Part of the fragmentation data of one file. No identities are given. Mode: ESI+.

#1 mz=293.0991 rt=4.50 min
# strong [>50%]
132.0519 160.0459
# medium [10-50%]
86.0477 88.0272 114.0415 161.0176
# weak [<10%]
42.0243 56.0390 60.0338 74.0487 86.0843 87.0516 102.0423 104.0576 204.0191 247.0804

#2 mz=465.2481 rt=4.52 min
# strong [>50%]
120.0671 129.0887 147.0985 172.0573 319.1259 448.2063
# medium [10-50%]
84.0682 130.0723 144.0623 210.0352 274.1037 294.1661 351.1883 430.1958 449.2093
# weak [<10%]
127.0365 276.1561 302.0994

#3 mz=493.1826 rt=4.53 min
# strong [>50%]
166.0719
# medium [10-50%]
120.0673 152.0568
# weak [<10%]
103.0412 121.0705 131.0363 149.0460 167.0757

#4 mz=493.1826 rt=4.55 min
# strong [>50%]
166.0720
# medium [10-50%]
120.0671 152.0568
# weak [<10%]
149.0456 167.0751

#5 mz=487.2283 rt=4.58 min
# strong [>50%]
359.1195
# medium [10-50%]
212.0500
# weak [<10%]
94.0120 151.0701 166.0706 194.0388 210.0319 244.1143 313.1114 313.1695 341.1065 342.0937 360.1221 369.0980 469.2025 470.1890

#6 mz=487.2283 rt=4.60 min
# strong [>50%]
359.1189
# medium [10-50%]
212.0492 360.1210
# weak [<10%]
129.0869 166.0715 210.0370 230.1325 264.0390 322.0787 323.0187 341.1049 369.0945 469.2039 470.1874

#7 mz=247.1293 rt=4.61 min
# strong [>50%]
72.0695 84.0323
# medium [10-50%]
118.0732 130.0359 184.0821
# weak [<10%]
55.0437 56.0386 60.0330 85.0178 85.0350 86.0477 86.0838 102.0420 156.0876 158.0457 166.0718 202.0697 230.0874

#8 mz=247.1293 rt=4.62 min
# strong [>50%]
72.0695 84.0325
# medium [10-50%]
118.0728 130.0367 184.0815
# weak [<10%]
55.0441 56.0399 86.0839 101.0474 102.0418 156.0882 230.0842

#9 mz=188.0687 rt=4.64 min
# strong [>50%]
55.0434 68.0390 86.0835 87.0873 146.0453 170.0487
# medium [10-50%]
72.0694 84.9470 91.0406 99.0297 100.0293 117.0580 120.0644 142.0339 142.0505 143.0554 144.0497 144.0642

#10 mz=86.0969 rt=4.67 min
# strong [>50%]
41.0295 43.0450 44.0406
# medium [10-50%]
56.0395 57.0470
# weak [<10%]
42.0241 42.0313 44.0698 56.9232 57.9308 58.9844 68.0384 69.0580 70.0541 71.0602

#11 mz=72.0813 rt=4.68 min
# strong [>50%]
42.0249 57.0470
# medium [10-50%]
55.0444 56.0396
# weak [<10%]
43.0078 44.0035 53.0286 54.0222 55.0070 55.9234 55.9470 56.0671

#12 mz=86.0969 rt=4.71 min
# strong [>50%]
41.0298 43.0453 44.0407 57.0472
# medium [10-50%]
42.0252 56.0392
# weak [<10%]
40.9598 56.9231 58.0551 69.0225 69.0587 70.0543 71.0628

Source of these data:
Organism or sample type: Homo sapiens
Acquired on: 6545 Q-TOF LC/MS
Dose: 50 uL injection
Title: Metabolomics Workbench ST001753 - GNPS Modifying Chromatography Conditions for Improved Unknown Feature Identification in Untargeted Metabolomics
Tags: GNPS
MassIVE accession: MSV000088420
